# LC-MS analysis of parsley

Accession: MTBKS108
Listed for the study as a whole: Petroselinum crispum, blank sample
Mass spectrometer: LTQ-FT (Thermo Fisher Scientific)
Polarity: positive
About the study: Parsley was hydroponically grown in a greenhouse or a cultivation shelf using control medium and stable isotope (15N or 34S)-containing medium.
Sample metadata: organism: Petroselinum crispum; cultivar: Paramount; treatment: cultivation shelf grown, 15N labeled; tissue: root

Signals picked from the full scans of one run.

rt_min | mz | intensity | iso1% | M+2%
99.09 | 463.133 | 2.8e4 | 16 | 12
99.14 | 429.090 | 1.5e4 | 25 | 13
99.21 | 339.233 | 1.9e4 | 26 | -
99.25 | 640.572 | 5.5e4 | 66 | -
99.29 | 599.412 | 8.5e4 | 31 | 6
99.29 | 1251.161 | 4.7e4 | - | -
99.29 | 345.283 | 1.5e4 | - | -
99.33 | 282.280 | 9.6e4 | 11 | -
99.33 | 369.171 | 3.6e4 | 17 | -
99.33 | 328.286 | 2.4e4 | - | -
99.36 | 645.597 | 1.9e4 | - | -
99.36 | 613.813 | 1.8e4 | - | -
99.36 | 233.045 | 1.6e4 | - | -
99.36 | 655.582 | 1.5e4 | - | -
99.36 | 699.599 | 1.4e4 | - | -
99.39 | 268.199 | 1.8e4 | - | -
99.42 | 659.522 | 3.8e4 | - | -
99.42 | 571.457 | 2.3e4 | 42 | -
99.42 | 613.839 | 1.9e4 | - | -
99.42 | 562.950 | 1.8e4 | - | -
99.42 | 581.534 | 1.8e4 | - | -
99.42 | 843.092 | 1.8e4 | - | -
99.42 | 1113.951 | 1.8e4 | 89 | 42
99.42 | 552.456 | 1.6e4 | - | -
99.42 | 690.566 | 1.5e4 | - | -
99.42 | 649.945 | 1.5e4 | - | -
99.45 | 286.217 | 7.2e4 | 11 | -
99.45 | 679.527 | 6.9e4 | 41 | 11
99.45 | 697.511 | 5.6e4 | 53 | 13
99.45 | 489.375 | 5.1e4 | 27 | -
99.45 | 1027.836 | 3.3e4 | 89 | 30
99.45 | 553.418 | 2.5e4 | 37 | -
99.45 | 373.254 | 2.3e4 | 23 | -
99.45 | 697.559 | 2.2e4 | 54 | -
99.45 | 517.716 | 1.9e4 | - | -
99.45 | 324.208 | 1.8e4 | - | -
99.45 | 516.972 | 1.5e4 | - | -
99.45 | 779.592 | 1.4e4 | 63 | -
99.45 | 561.194 | 1.4e4 | - | -
99.45 | 487.359 | 1.3e4 | - | -
99.49 | 941.723 | 4.7e4 | 68 | 23
99.49 | 1095.940 | 4.5e4 | 81 | 34
99.49 | 923.712 | 4.5e4 | 60 | 16
99.49 | 453.343 | 2.8e4 | 42 | -
99.49 | 535.407 | 2.4e4 | 28 | -
99.49 | 471.340 | 2.3e4 | 36 | -
99.49 | 530.402 | 1.9e4 | 33 | -
99.49 | 484.402 | 1.8e4 | 29 | -
99.49 | 962.238 | 1.8e4 | - | -
99.49 | 667.527 | 1.8e4 | 38 | -
99.49 | 588.483 | 1.8e4 | - | -
99.49 | 750.200 | 1.8e4 | - | -
99.49 | 614.737 | 1.7e4 | - | -
99.49 | 599.428 | 1.7e4 | 53 | -
99.49 | 519.210 | 1.7e4 | 32 | -
99.49 | 443.369 | 1.6e4 | 32 | -
99.49 | 967.412 | 1.6e4 | - | -
99.49 | 1120.603 | 1.6e4 | - | -
99.49 | 612.644 | 1.5e4 | - | -
99.49 | 800.679 | 1.5e4 | - | -
99.49 | 649.957 | 1.5e4 | - | -
99.49 | 747.085 | 1.5e4 | - | -
99.49 | 1124.103 | 1.4e4 | - | -
99.49 | 959.672 | 1.4e4 | - | -
99.49 | 562.071 | 1.4e4 | - | -
99.49 | 677.018 | 1.4e4 | - | -
99.49 | 309.228 | 1.3e4 | - | -
99.49 | 560.320 | 1.3e4 | - | -
99.52 | 964.818 | 1.9e4 | - | -
99.52 | 660.526 | 1.6e4 | - | -
99.52 | 690.582 | 1.5e4 | - | -
99.55 | 372.330 | 8.2e4 | 16 | -
99.55 | 430.318 | 1.6e4 | 25 | -
99.58 | 869.764 | 8.5e4 | 67 | 15
99.58 | 795.611 | 5.4e4 | 45 | 11
99.58 | 428.339 | 3.9e4 | - | -
99.58 | 1250.159 | 3.6e4 | - | -
99.58 | 952.850 | 3.5e4 | 32 | 20
99.58 | 1252.162 | 2.1e4 | 41 | -
99.58 | 657.570 | 2.0e4 | - | -
99.58 | 613.853 | 1.5e4 | - | -
99.58 | 581.546 | 1.4e4 | - | -
99.64 | 640.563 | 3.7e4 | - | -
99.64 | 881.727 | 1.5e4 | 68 | -
99.68 | 342.256 | 5.6e4 | 17 | -
99.68 | 951.847 | 5.3e4 | - | -
99.68 | 581.459 | 3.3e4 | 30 | -
99.68 | 1286.183 | 1.4e4 | 106 | 51
99.76 | 337.275 | 1.9e4 | 14 | -
99.80 | 961.849 | 5.7e4 | 54 | 11
99.80 | 355.286 | 4.5e4 | 12 | -
100.08 | 229.196 | 3.1e4 | 10 | -
100.08 | 473.380 | 2.6e4 | 19 | 17
100.08 | 703.585 | 2.2e4 | 35 | 9
100.12 | 516.422 | 5.9e4 | 22 | 4
100.16 | 328.286 | 3.5e4 | - | -
100.20 | 449.292 | 4.2e4 | 14 | -
100.20 | 605.413 | 1.6e4 | 28 | -
100.24 | 556.402 | 6.5e4 | 20 | -
100.24 | 577.333 | 1.3e4 | 26 | -
100.32 | 339.160 | 2.0e4 | 15 | -
100.32 | 598.405 | 1.4e4 | - | -
100.36 | 971.515 | 2.8e4 | 45 | 14
100.40 | 621.444 | 5.2e4 | 20 | 3
100.44 | 651.159 | 4.0e4 | - | -
100.48 | 393.244 | 2.9e4 | 10 | -
100.48 | 663.383 | 1.4e4 | 34 | -
100.56 | 538.392 | 5.0e4 | 19 | 3
100.60 | 344.317 | 7.4e4 | 13 | -
100.60 | 434.247 | 7.0e4 | 18 | -
100.71 | 467.281 | 6.8e4 | 15 | -
100.75 | 287.215 | 2.6e4 | 9 | -
100.79 | 570.462 | 1.8e4 | 22 | -
100.87 | 489.264 | 9.2e4 | 16 | -
100.87 | 207.102 | 3.7e4 | 9 | -
100.87 | 723.544 | 3.2e4 | 29 | -
100.87 | 411.255 | 3.2e4 | 14 | -
100.87 | 971.516 | 2.3e4 | 49 | -
100.87 | 434.271 | 1.6e4 | 16 | -
100.91 | 391.265 | 1.3e4 | - | -
100.99 | 355.229 | 3.3e4 | 12 | -
101.03 | 526.434 | 3.9e4 | 14 | -
101.03 | 427.380 | 1.6e4 | - | -
101.11 | 280.264 | 5.7e4 | 12 | -
101.11 | 409.275 | 4.6e4 | 15 | -
101.11 | 307.241 | 4.3e4 | 13 | -
101.11 | 339.267 | 1.7e4 | 16 | -
101.19 | 485.343 | 7.3e4 | 22 | -
101.19 | 559.321 | 7.2e4 | 22 | 3
101.19 | 482.408 | 4.0e4 | - | -
101.19 | 328.286 | 1.8e4 | 16 | -
101.19 | 552.408 | 1.4e4 | 29 | -
101.34 | 838.558 | 1.6e4 | - | -
101.38 | 951.850 | 1.7e4 | 71 | 20
101.38 | 1250.162 | 1.7e4 | 94 | 51
101.38 | 375.270 | 1.4e4 | 17 | -
101.38 | 640.563 | 1.3e4 | - | -
101.42 | 447.255 | 6.8e4 | 14 | -
101.42 | 937.869 | 3.9e4 | 55 | 14
101.42 | 203.180 | 1.7e4 | 10 | -
101.42 | 403.255 | 1.4e4 | - | -
101.54 | 336.327 | 9.7e4 | 18 | -
101.54 | 605.413 | 3.1e4 | 27 | -
101.66 | 347.218 | 1.4e4 | - | -
101.74 | 592.552 | 1.7e4 | - | -
101.91 | 605.414 | 1.4e4 | - | -
101.95 | 503.355 | 5.3e4 | 21 | -
101.95 | 438.381 | 2.0e4 | 15 | -
101.95 | 890.554 | 1.3e4 | 22 | -
101.99 | 391.265 | 1.8e4 | 18 | -
102.16 | 889.549 | 3.4e4 | - | -
102.50 | 611.248 | 1.9e4 | 17 | -
102.54 | 605.415 | 1.4e4 | - | -
102.63 | 554.180 | 6.6e4 | 31 | 14
102.63 | 519.142 | 5.5e4 | 21 | 8
102.63 | 538.393 | 4.6e4 | 16 | -
102.63 | 352.323 | 4.1e4 | 12 | -
102.63 | 575.110 | 1.9e4 | 14 | 15
102.63 | 371.103 | 1.7e4 | 9 | 9
102.63 | 568.196 | 1.7e4 | 28 | 15
102.76 | 522.362 | 2.9e4 | 15 | -
102.76 | 491.319 | 2.5e4 | 16 | -
102.76 | 536.377 | 1.3e4 | 14 | -
102.84 | 765.413 | 2.0e4 | 26 | -
102.84 | 482.330 | 1.9e4 | 17 | -
103.02 | 885.560 | 2.8e4 | 38 | 9
103.10 | 566.424 | 2.2e4 | 27 | -
103.14 | 559.322 | 6.5e4 | 21 | -
103.14 | 543.348 | 1.8e4 | 24 | -
103.27 | 577.414 | 3.0e4 | 18 | -
103.36 | 520.367 | 2.3e4 | 15 | -
103.41 | 594.419 | 6.3e4 | 26 | 2
103.41 | 534.383 | 5.9e4 | 19 | -
103.41 | 580.404 | 3.8e4 | 17 | -
103.45 | 205.196 | 1.7e4 | - | -
103.58 | 205.196 | 6.3e4 | 12 | -
103.84 | 599.413 | 6.4e4 | - | -
103.84 | 601.424 | 3.3e4 | 12 | -
103.96 | 459.328 | 5.8e4 | 24 | 2
103.96 | 508.381 | 3.1e4 | 18 | -
104.05 | 463.334 | 4.1e4 | 18 | -
104.09 | 807.538 | 9.8e4 | 46 | 8
104.09 | 823.513 | 3.5e4 | 40 | -
104.13 | 505.334 | 7.7e4 | 23 | 2
104.13 | 527.316 | 3.6e4 | 15 | -
104.13 | 543.290 | 1.6e4 | 16 | -
104.17 | 550.392 | 3.4e4 | 20 | -
104.17 | 613.263 | 1.8e4 | 22 | -
104.21 | 454.334 | 6.3e4 | 19 | -
104.21 | 468.350 | 4.9e4 | 17 | -
104.21 | 445.274 | 1.6e4 | 22 | -
104.25 | 256.264 | 2.2e4 | 14 | -
104.34 | 568.552 | 4.2e4 | 18 | -
104.38 | 205.196 | 3.0e4 | - | -
104.42 | 561.382 | 4.9e4 | 19 | 2
104.82 | 594.567 | 8.4e4 | 39 | 2
104.82 | 859.488 | 1.5e4 | 31 | 8
104.91 | 864.274 | 8.7e4 | - | -
104.91 | 850.258 | 8.4e4 | 73 | -
104.91 | 838.558 | 6.8e4 | 32 | -
104.91 | 866.273 | 4.9e4 | 24 | 9
104.91 | 853.258 | 1.7e4 | 25 | -
105.10 | 354.318 | 1.9e4 | - | -
105.19 | 745.092 | 1.4e4 | 28 | -
105.19 | 494.811 | 1.4e4 | - | -
